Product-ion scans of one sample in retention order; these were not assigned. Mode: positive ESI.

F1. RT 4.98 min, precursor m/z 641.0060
185.0334 -- 77 / 307.1639 -- 73 / 310.9952 -- 74 / 384.7597 -- 77 / 398.9564 -- 72 / 440.1550 -- 81 / 521.9942 -- 76 / 540.0049 -- 94 / 563.0128 -- 74 / 602.0255 -- 999 / 603.0197 -- 123 / 620.9658 -- 74 / 637.9830 -- 112 / 641.0009 -- 136

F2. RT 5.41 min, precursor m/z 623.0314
289.9446 -- 67 / 331.9532 -- 126 / 351.9602 -- 92 / 353.9547 -- 62 / 393.9705 -- 222 / 413.9763 -- 144 / 415.9731 -- 148 / 455.9878 -- 201 / 475.9927 -- 252 / 477.9889 -- 412 / 540.0060 -- 939 / 541.0095 -- 101 / 558.0174 -- 353 / 623.0326 -- 999

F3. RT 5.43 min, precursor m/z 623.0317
289.9440 -- 69 / 331.9529 -- 113 / 351.9601 -- 82 / 393.9700 -- 202 / 413.9756 -- 140 / 415.9721 -- 125 / 455.9898 -- 174 / 457.9800 -- 60 / 475.9907 -- 207 / 477.9889 -- 330 / 540.0045 -- 999 / 541.0057 -- 125 / 558.0153 -- 304 / 623.0320 -- 862

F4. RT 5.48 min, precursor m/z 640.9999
126.0129 -- 220 / 242.9536 -- 235 / 318.2755 -- 195 / 388.8060 -- 257 / 494.4633 -- 272 / 503.0046 -- 213 / 516.9800 -- 246 / 531.0010 -- 246 / 537.1113 -- 202 / 602.0269 -- 999 / 603.0199 -- 521

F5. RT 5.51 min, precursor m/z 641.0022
149.9518 -- 207 / 164.9293 -- 182 / 312.9087 -- 169 / 368.2500 -- 177 / 426.9932 -- 161 / 476.2534 -- 179 / 477.9874 -- 164 / 499.9996 -- 151 / 513.1278 -- 134 / 516.9703 -- 202 / 527.2830 -- 136 / 602.0217 -- 999 / 604.0403 -- 151 / 641.0054 -- 144

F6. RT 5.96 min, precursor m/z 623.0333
289.9444 -- 79 / 331.9555 -- 115 / 351.9604 -- 99 / 393.9705 -- 232 / 413.9770 -- 140 / 415.9716 -- 152 / 455.9897 -- 197 / 457.9835 -- 80 / 475.9915 -- 222 / 477.9902 -- 392 / 540.0065 -- 999 / 541.0057 -- 121 / 558.0174 -- 381 / 623.0339 -- 877

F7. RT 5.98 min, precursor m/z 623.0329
289.9420 -- 84 / 331.9530 -- 143 / 351.9600 -- 95 / 393.9697 -- 234 / 413.9767 -- 141 / 415.9728 -- 144 / 455.9880 -- 209 / 457.9824 -- 62 / 475.9963 -- 225 / 477.9903 -- 414 / 540.0054 -- 999 / 541.0078 -- 115 / 558.0169 -- 371 / 623.0325 -- 911

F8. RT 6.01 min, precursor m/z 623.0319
289.9432 -- 81 / 331.9526 -- 118 / 351.9597 -- 105 / 393.9704 -- 246 / 413.9758 -- 135 / 415.9718 -- 172 / 455.9868 -- 204 / 457.9828 -- 68 / 475.9946 -- 231 / 477.9888 -- 355 / 540.0057 -- 999 / 541.0071 -- 127 / 558.0169 -- 339 / 623.0336 -- 833

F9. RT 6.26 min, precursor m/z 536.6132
151.9761 -- 48 / 158.0901 -- 52 / 257.2672 -- 48 / 534.5849 -- 65 / 536.6124 -- 999

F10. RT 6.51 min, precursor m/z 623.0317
289.9426 -- 58 / 291.9381 -- 65 / 331.9537 -- 129 / 351.9592 -- 105 / 393.9705 -- 250 / 413.9779 -- 174 / 415.9726 -- 155 / 455.9865 -- 186 / 475.9938 -- 237 / 477.9883 -- 392 / 540.0060 -- 999 / 541.0082 -- 110 / 558.0162 -- 362 / 623.0327 -- 871

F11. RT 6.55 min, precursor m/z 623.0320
287.9451 -- 59 / 289.9411 -- 84 / 331.9524 -- 139 / 351.9572 -- 74 / 393.9700 -- 247 / 413.9762 -- 144 / 415.9698 -- 136 / 455.9859 -- 166 / 475.9932 -- 203 / 477.9884 -- 385 / 540.0054 -- 999 / 541.0121 -- 110 / 558.0165 -- 331 / 623.0324 -- 936

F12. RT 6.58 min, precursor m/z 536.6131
184.0764 -- 21 / 216.9158 -- 21 / 284.3392 -- 62 / 340.1158 -- 20 / 512.2880 -- 24 / 520.5632 -- 21 / 534.5691 -- 21 / 536.6132 -- 999

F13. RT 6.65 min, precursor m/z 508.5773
149.0699 -- 50 / 256.2936 -- 94 / 284.3336 -- 76 / 295.9919 -- 68 / 322.2722 -- 61 / 371.7901 -- 51 / 375.3105 -- 48 / 391.7949 -- 55 / 394.8359 -- 48 / 508.5798 -- 999

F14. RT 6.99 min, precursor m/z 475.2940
231.0865 -- 50 / 251.0470 -- 999 / 269.0606 -- 43 / 307.1081 -- 973 / 308.1162 -- 96 / 363.1692 -- 571 / 364.1696 -- 111 / 419.2348 -- 44

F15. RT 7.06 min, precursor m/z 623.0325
289.9442 -- 72 / 290.9272 -- 61 / 331.9532 -- 113 / 351.9611 -- 97 / 393.9703 -- 217 / 413.9763 -- 135 / 415.9720 -- 171 / 455.9873 -- 165 / 475.9922 -- 219 / 477.9880 -- 392 / 540.0063 -- 999 / 541.0071 -- 121 / 558.0163 -- 352 / 623.0332 -- 767

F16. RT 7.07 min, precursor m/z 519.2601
115.0848 -- 50 / 205.1618 -- 60 / 209.1139 -- 47 / 229.1126 -- 65 / 233.2215 -- 58 / 307.1088 -- 111 / 322.2258 -- 47 / 358.2015 -- 47 / 364.1754 -- 66 / 419.2279 -- 95 / 478.3478 -- 48 / 498.9598 -- 49 / 519.2593 -- 999

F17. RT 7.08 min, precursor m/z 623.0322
289.9421 -- 87 / 331.9514 -- 121 / 351.9588 -- 99 / 393.9700 -- 224 / 413.9763 -- 164 / 415.9725 -- 172 / 455.9862 -- 254 / 457.9829 -- 66 / 475.9938 -- 257 / 477.9890 -- 422 / 540.0048 -- 999 / 541.0111 -- 130 / 558.0166 -- 366 / 623.0323 -- 910

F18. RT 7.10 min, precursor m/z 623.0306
287.9467 -- 50 / 331.9531 -- 98 / 351.9604 -- 98 / 393.9695 -- 215 / 413.9761 -- 152 / 415.9694 -- 135 / 455.9872 -- 195 / 457.9822 -- 63 / 475.9938 -- 225 / 477.9890 -- 399 / 540.0054 -- 999 / 541.0104 -- 112 / 558.0161 -- 327 / 623.0322 -- 853

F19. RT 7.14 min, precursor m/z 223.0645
137.9665 -- 633 / 155.9834 -- 613 / 163.0350 -- 603 / 165.1642 -- 712 / 169.0379 -- 999 / 195.9680 -- 583 / 207.0191 -- 950 / 210.0048 -- 692 / 211.0094 -- 554

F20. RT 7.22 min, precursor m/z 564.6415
147.0045 -- 25 / 156.0822 -- 30 / 173.1163 -- 22 / 179.1070 -- 31 / 195.1164 -- 28 / 233.0795 -- 32 / 233.2212 -- 25 / 258.9045 -- 22 / 282.2773 -- 43 / 300.2921 -- 31 / 434.4424 -- 28 / 562.6146 -- 48 / 564.6418 -- 999

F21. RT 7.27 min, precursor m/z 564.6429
176.0256 -- 24 / 177.1685 -- 21 / 207.0363 -- 23 / 224.1200 -- 24 / 264.2679 -- 23 / 270.3144 -- 25 / 282.2804 -- 42 / 283.2799 -- 24 / 312.3666 -- 31 / 423.2700 -- 23 / 451.3121 -- 22 / 548.5923 -- 22 / 562.6325 -- 42 / 564.6420 -- 999

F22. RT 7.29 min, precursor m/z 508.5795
102.1008 -- 10 / 123.1200 -- 11 / 140.1422 -- 10 / 168.8692 -- 10 / 214.1665 -- 14 / 247.0226 -- 10 / 256.3029 -- 25 / 284.3310 -- 39 / 369.3530 -- 12 / 443.7941 -- 12 / 444.3725 -- 11 / 447.3018 -- 12 / 506.3348 -- 11 / 508.5796 -- 999

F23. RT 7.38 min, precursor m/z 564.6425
141.0793 -- 15 / 158.9659 -- 15 / 184.0751 -- 18 / 185.0789 -- 16 / 219.2072 -- 14 / 257.3050 -- 18 / 264.2624 -- 18 / 282.2912 -- 15 / 282.3147 -- 13 / 310.2744 -- 15 / 312.3637 -- 14 / 341.2756 -- 13 / 562.6309 -- 34 / 564.6420 -- 999

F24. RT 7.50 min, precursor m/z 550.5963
123.1186 -- 73 / 216.9173 -- 56 / 254.2845 -- 49 / 267.2661 -- 161 / 268.2780 -- 71 / 284.3394 -- 95 / 296.3385 -- 291 / 303.1058 -- 96 / 324.2014 -- 55 / 333.2151 -- 52 / 384.3656 -- 48 / 432.1588 -- 49 / 534.5972 -- 69 / 550.5931 -- 999

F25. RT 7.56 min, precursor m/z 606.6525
145.1061 -- 65 / 189.1559 -- 54 / 323.3289 -- 90 / 327.3840 -- 76 / 350.2949 -- 63 / 352.3944 -- 62 / 353.2284 -- 58 / 439.3815 -- 61 / 537.5991 -- 62 / 590.6586 -- 113 / 604.6406 -- 67 / 606.6529 -- 999

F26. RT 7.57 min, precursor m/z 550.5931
145.1105 -- 84 / 167.1018 -- 55 / 184.0712 -- 65 / 267.2648 -- 113 / 280.3034 -- 66 / 284.3324 -- 98 / 296.3278 -- 126 / 311.1540 -- 57 / 330.9192 -- 55 / 357.1537 -- 62 / 391.1587 -- 62 / 534.5845 -- 53 / 548.6247 -- 156 / 550.5921 -- 999

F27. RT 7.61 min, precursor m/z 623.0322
331.9503 -- 125 / 351.9590 -- 112 / 353.9541 -- 65 / 393.9712 -- 216 / 413.9777 -- 137 / 415.9718 -- 152 / 455.9876 -- 210 / 457.9843 -- 84 / 475.9915 -- 285 / 477.9879 -- 447 / 540.0068 -- 999 / 541.0087 -- 120 / 558.0143 -- 327 / 623.0328 -- 987

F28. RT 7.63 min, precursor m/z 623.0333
331.9529 -- 125 / 333.9486 -- 49 / 351.9592 -- 79 / 393.9688 -- 222 / 413.9744 -- 142 / 415.9717 -- 109 / 455.9870 -- 171 / 457.9870 -- 61 / 475.9927 -- 222 / 477.9891 -- 398 / 540.0059 -- 999 / 541.0092 -- 122 / 558.0168 -- 321 / 623.0319 -- 923

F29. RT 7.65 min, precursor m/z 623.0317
289.9423 -- 91 / 331.9533 -- 141 / 351.9596 -- 96 / 393.9718 -- 200 / 413.9770 -- 156 / 415.9707 -- 162 / 455.9898 -- 225 / 457.9825 -- 95 / 475.9921 -- 252 / 477.9891 -- 407 / 540.0055 -- 999 / 541.0116 -- 120 / 558.0181 -- 389 / 623.0326 -- 956

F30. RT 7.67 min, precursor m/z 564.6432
175.0394 -- 10 / 256.2963 -- 16 / 281.2927 -- 19 / 282.2855 -- 24 / 284.3160 -- 11 / 284.3378 -- 23 / 296.3317 -- 9 / 300.2861 -- 8 / 310.3014 -- 10 / 312.3265 -- 11 / 312.3629 -- 31 / 340.3988 -- 8 / 562.6245 -- 12 / 564.6413 -- 999

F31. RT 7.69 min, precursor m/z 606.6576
110.1139 -- 58 / 125.0029 -- 44 / 167.1530 -- 54 / 265.1488 -- 45 / 270.1438 -- 45 / 296.3309 -- 134 / 323.3306 -- 134 / 324.2707 -- 52 / 352.3857 -- 63 / 603.3971 -- 49 / 604.4171 -- 70 / 604.4512 -- 55 / 604.6472 -- 50 / 606.6569 -- 999

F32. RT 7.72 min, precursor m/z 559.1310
223.0668 -- 64 / 224.0675 -- 22 / 225.0465 -- 49 / 226.0442 -- 61 / 227.0419 -- 51 / 285.0103 -- 31 / 287.0102 -- 41 / 299.0636 -- 39 / 300.0607 -- 40 / 301.0592 -- 47 / 302.0632 -- 28 / 356.0716 -- 23 / 357.0692 -- 47 / 559.1298 -- 999

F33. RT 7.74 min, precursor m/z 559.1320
131.0771 -- 59 / 134.0498 -- 62 / 223.0641 -- 74 / 225.0458 -- 136 / 228.0424 -- 77 / 252.2730 -- 73 / 268.9912 -- 49 / 286.0160 -- 76 / 299.0614 -- 64 / 301.0573 -- 114 / 333.1972 -- 53 / 356.0694 -- 99 / 357.0774 -- 57 / 559.1279 -- 999

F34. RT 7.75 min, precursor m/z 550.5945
213.1080 -- 41 / 225.0518 -- 79 / 267.2660 -- 256 / 270.3156 -- 49 / 284.3315 -- 112 / 285.0155 -- 51 / 296.3287 -- 357 / 299.0591 -- 46 / 319.1865 -- 39 / 355.0664 -- 72 / 493.9979 -- 69 / 534.6111 -- 83 / 548.6015 -- 68 / 550.5921 -- 999

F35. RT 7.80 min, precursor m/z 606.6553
159.1179 -- 39 / 228.1270 -- 39 / 239.2347 -- 41 / 249.0901 -- 36 / 267.2737 -- 70 / 300.3265 -- 60 / 323.3307 -- 64 / 352.3982 -- 60 / 417.2820 -- 34 / 590.6634 -- 52 / 604.4259 -- 41 / 604.4578 -- 46 / 604.6219 -- 35 / 606.6537 -- 999

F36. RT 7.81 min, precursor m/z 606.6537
109.1085 -- 76 / 149.1386 -- 108 / 163.1537 -- 71 / 251.1251 -- 76 / 267.2667 -- 174 / 296.3292 -- 125 / 323.3326 -- 102 / 338.3852 -- 77 / 422.3478 -- 68 / 588.6032 -- 71 / 590.6187 -- 70 / 590.6620 -- 103 / 604.6272 -- 113 / 606.6523 -- 999

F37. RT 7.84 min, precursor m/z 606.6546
121.1021 -- 36 / 211.1239 -- 35 / 265.1957 -- 35 / 267.2658 -- 52 / 297.3322 -- 32 / 301.2048 -- 32 / 308.1482 -- 35 / 323.3378 -- 53 / 352.3570 -- 35 / 455.2588 -- 38 / 514.0204 -- 40 / 603.4898 -- 39 / 606.6540 -- 999

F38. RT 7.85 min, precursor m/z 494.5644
109.0731 -- 48 / 109.1032 -- 36 / 181.0847 -- 54 / 184.0732 -- 45 / 264.0165 -- 35 / 265.1098 -- 31 / 267.2494 -- 30 / 268.2962 -- 30 / 270.3074 -- 52 / 282.3264 -- 32 / 294.3199 -- 46 / 295.8884 -- 33 / 492.5483 -- 40 / 494.5668 -- 999

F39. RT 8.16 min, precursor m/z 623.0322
289.9411 -- 83 / 331.9508 -- 111 / 351.9584 -- 98 / 393.9687 -- 233 / 413.9753 -- 126 / 415.9704 -- 164 / 455.9871 -- 172 / 457.9834 -- 89 / 475.9940 -- 243 / 477.9878 -- 353 / 540.0051 -- 996 / 541.0075 -- 122 / 558.0149 -- 311 / 623.0317 -- 999

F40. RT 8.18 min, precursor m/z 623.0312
289.9445 -- 67 / 331.9522 -- 126 / 351.9594 -- 86 / 393.9694 -- 214 / 413.9773 -- 126 / 415.9728 -- 137 / 455.9857 -- 213 / 457.9774 -- 67 / 475.9944 -- 200 / 477.9886 -- 378 / 540.0057 -- 955 / 541.0097 -- 116 / 558.0148 -- 245 / 623.0309 -- 999

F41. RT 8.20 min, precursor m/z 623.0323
289.9426 -- 90 / 331.9539 -- 135 / 351.9597 -- 106 / 393.9720 -- 247 / 413.9754 -- 186 / 415.9718 -- 144 / 455.9855 -- 190 / 475.9953 -- 217 / 477.9875 -- 430 / 540.0068 -- 940 / 541.0068 -- 115 / 558.0171 -- 347 / 620.7050 -- 82 / 623.0333 -- 999

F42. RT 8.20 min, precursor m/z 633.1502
223.0634 -- 54 / 224.0660 -- 43 / 225.0458 -- 56 / 227.0410 -- 31 / 285.0098 -- 39 / 287.0106 -- 40 / 299.0599 -- 52 / 300.0621 -- 41 / 301.0603 -- 52 / 355.0693 -- 48 / 356.0683 -- 76 / 357.0677 -- 118 / 361.0249 -- 37 / 633.1494 -- 999

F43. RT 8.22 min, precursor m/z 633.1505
223.0645 -- 64 / 225.0456 -- 60 / 227.0388 -- 33 / 285.0081 -- 41 / 287.0087 -- 55 / 299.0628 -- 80 / 300.0631 -- 46 / 301.0595 -- 73 / 355.0698 -- 53 / 356.0681 -- 41 / 357.0651 -- 89 / 358.0663 -- 39 / 361.0277 -- 43 / 633.1499 -- 999

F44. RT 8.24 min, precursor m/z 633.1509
167.0582 -- 75 / 223.0681 -- 98 / 224.0672 -- 71 / 225.0480 -- 74 / 227.0457 -- 63 / 287.0110 -- 71 / 299.0652 -- 85 / 301.0633 -- 76 / 355.0714 -- 110 / 357.0605 -- 112 / 359.0240 -- 82 / 361.0242 -- 114 / 371.0984 -- 59 / 633.1486 -- 999

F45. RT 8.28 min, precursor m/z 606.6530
107.0679 -- 23 / 193.0485 -- 21 / 267.2708 -- 56 / 284.3364 -- 29 / 296.3399 -- 60 / 323.3348 -- 85 / 324.3262 -- 22 / 326.3805 -- 25 / 352.3942 -- 40 / 354.3777 -- 23 / 590.6423 -- 35 / 591.6686 -- 25 / 604.6414 -- 36 / 606.6533 -- 999

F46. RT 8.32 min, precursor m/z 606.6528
95.0925 -- 23 / 123.1210 -- 16 / 267.2699 -- 28 / 284.3327 -- 18 / 296.3309 -- 58 / 298.3564 -- 20 / 323.3292 -- 78 / 324.3278 -- 24 / 326.3757 -- 16 / 352.3909 -- 51 / 590.6553 -- 30 / 591.6744 -- 23 / 604.6354 -- 21 / 606.6518 -- 999

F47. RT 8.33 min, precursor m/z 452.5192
200.2482 -- 43 / 300.3237 -- 682 / 301.3268 -- 42 / 452.5179 -- 999

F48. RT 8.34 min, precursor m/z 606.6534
245.1519 -- 16 / 267.2686 -- 32 / 284.3286 -- 30 / 296.3132 -- 15 / 323.3290 -- 74 / 324.3391 -- 34 / 341.3983 -- 16 / 352.3919 -- 68 / 353.3922 -- 21 / 354.3810 -- 16 / 590.6411 -- 21 / 604.4590 -- 16 / 604.6393 -- 48 / 606.6539 -- 999

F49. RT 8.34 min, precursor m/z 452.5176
156.0346 -- 22 / 282.3140 -- 44 / 284.3264 -- 42 / 300.3250 -- 459 / 301.3316 -- 62 / 450.4706 -- 28 / 452.5176 -- 999

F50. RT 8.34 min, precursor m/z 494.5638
105.0707 -- 21 / 109.1035 -- 20 / 178.0610 -- 25 / 192.1515 -- 26 / 198.2231 -- 28 / 214.2152 -- 25 / 239.1262 -- 23 / 242.2822 -- 82 / 256.3070 -- 22 / 270.3086 -- 23 / 284.3381 -- 25 / 298.3193 -- 29 / 492.5550 -- 56 / 494.5635 -- 999

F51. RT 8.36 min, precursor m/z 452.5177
135.1160 -- 30 / 300.3264 -- 638 / 301.3297 -- 98 / 450.4956 -- 26 / 452.5175 -- 999

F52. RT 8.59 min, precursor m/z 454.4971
282.3152 -- 57 / 283.3163 -- 42 / 300.3247 -- 999 / 301.3287 -- 206 / 452.5162 -- 516

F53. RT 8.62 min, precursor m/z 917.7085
240.0645 -- 185 / 377.2655 -- 394 / 391.2834 -- 205 / 461.3690 -- 235 / 501.3559 -- 179 / 573.4836 -- 273 / 745.6023 -- 203 / 757.5968 -- 999 / 758.5984 -- 259 / 759.6064 -- 205 / 771.6124 -- 305 / 772.6108 -- 174 / 883.7028 -- 246 / 917.7080 -- 698

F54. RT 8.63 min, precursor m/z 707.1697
223.0645 -- 50 / 225.0482 -- 38 / 285.0109 -- 31 / 299.0608 -- 57 / 300.0620 -- 32 / 301.0588 -- 57 / 355.0688 -- 62 / 356.0705 -- 61 / 357.0671 -- 85 / 359.0264 -- 39 / 360.0272 -- 34 / 361.0258 -- 47 / 431.0869 -- 27 / 707.1699 -- 999

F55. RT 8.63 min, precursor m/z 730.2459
109.1060 -- 82 / 184.0743 -- 306 / 225.0441 -- 65 / 265.2562 -- 85 / 299.0609 -- 102 / 307.2974 -- 105 / 339.2876 -- 999 / 340.2929 -- 249 / 355.0688 -- 132 / 359.0235 -- 152 / 392.2885 -- 117 / 589.5582 -- 254 / 590.5558 -- 134 / 591.5646 -- 188

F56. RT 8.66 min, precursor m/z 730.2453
109.1030 -- 52 / 135.1176 -- 46 / 184.0723 -- 150 / 265.2505 -- 77 / 294.3121 -- 55 / 307.3028 -- 83 / 339.2887 -- 999 / 340.2906 -- 266 / 392.2914 -- 186 / 589.5559 -- 296 / 590.5488 -- 47 / 591.5115 -- 46 / 591.5690 -- 121 / 592.5757 -- 71

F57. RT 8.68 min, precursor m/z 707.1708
184.0730 -- 230 / 223.0653 -- 86 / 225.0512 -- 82 / 299.0664 -- 101 / 300.0655 -- 67 / 301.0627 -- 138 / 355.0726 -- 112 / 356.0707 -- 107 / 357.0634 -- 160 / 359.0252 -- 94 / 360.0304 -- 77 / 361.0240 -- 92 / 373.0990 -- 65 / 707.1714 -- 999

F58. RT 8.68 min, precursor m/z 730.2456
184.0747 -- 207 / 265.2542 -- 85 / 307.2956 -- 107 / 308.2942 -- 46 / 339.2892 -- 999 / 340.2931 -- 246 / 392.2930 -- 127 / 589.5537 -- 549 / 590.5585 -- 202 / 591.5687 -- 259 / 592.5742 -- 42

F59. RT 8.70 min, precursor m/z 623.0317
331.9534 -- 131 / 351.9594 -- 111 / 393.9692 -- 262 / 413.9767 -- 186 / 415.9733 -- 131 / 455.9877 -- 211 / 457.9834 -- 78 / 475.9926 -- 230 / 477.9891 -- 417 / 540.0048 -- 999 / 541.0078 -- 128 / 558.0165 -- 351 / 620.7047 -- 150 / 623.0322 -- 870

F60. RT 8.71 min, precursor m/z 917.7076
259.1693 -- 307 / 415.1743 -- 947 / 416.1756 -- 277 / 471.2332 -- 925 / 527.2996 -- 716 / 528.3029 -- 291 / 563.2291 -- 282 / 755.6219 -- 257 / 757.6020 -- 999 / 758.5936 -- 657 / 771.6171 -- 456 / 772.6239 -- 214 / 883.7017 -- 330 / 917.7118 -- 677

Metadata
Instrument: maXis
Run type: blank
Study: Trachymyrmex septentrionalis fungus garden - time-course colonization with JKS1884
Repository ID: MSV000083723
